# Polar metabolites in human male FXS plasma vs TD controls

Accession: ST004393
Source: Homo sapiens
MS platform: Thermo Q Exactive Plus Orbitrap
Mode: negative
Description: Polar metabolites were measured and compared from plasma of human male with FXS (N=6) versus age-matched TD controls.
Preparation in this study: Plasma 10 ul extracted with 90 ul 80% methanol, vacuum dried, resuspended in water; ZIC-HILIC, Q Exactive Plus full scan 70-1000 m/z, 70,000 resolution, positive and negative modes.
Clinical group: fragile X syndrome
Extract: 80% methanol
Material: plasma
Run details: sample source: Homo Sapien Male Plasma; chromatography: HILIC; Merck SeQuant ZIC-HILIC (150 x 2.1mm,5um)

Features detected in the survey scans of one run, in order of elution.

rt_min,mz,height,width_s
9.95,252.924,2.0e5,37
9.95,508.966,1.5e5,14
9.95,388.966,9.7e4,11
9.97,234.913,2.5e5,36
9.97,336.899,1.6e5,57
9.97,135.011,1.4e5,91
9.97,203.067,1.0e5,9
9.97,189.051,8.2e4,13
9.97,287.089,7.0e4,16
9.97,330.902,6.5e4,24
9.97,484.880,5.2e5,30
9.97,297.153,3.5e5,45
9.97,339.200,3.4e5,39
9.97,265.148,2.4e5,120
9.97,430.988,1.6e5,13
9.99,562.858,1.5e5,30
9.99,237.091,1.4e5,84
9.99,247.057,1.2e5,12
9.99,396.865,1.1e5,35
9.99,124.006,1.1e5,30
9.99,467.958,9.5e4,23
9.99,315.057,8.5e4,13
9.99,317.099,7.1e4,10
9.99,104.034,6.5e4,23
10.00,407.902,3.3e5,30
10.00,474.843,1.3e5,33
10.00,388.892,1.2e5,35
10.02,222.484,3.6e5,14
10.02,408.899,2.2e5,29
10.02,353.011,1.5e5,18
10.02,482.103,1.5e5,16
10.02,466.869,7.9e4,38
10.02,154.086,7.9e4,81
10.04,133.051,4.7e5,10
10.04,108.038,1.5e5,9
10.04,183.067,8.7e4,9
10.04,205.072,7.7e4,14
10.04,204.088,7.6e4,10
10.04,135.019,7.5e4,13
10.04,203.093,7.1e4,9
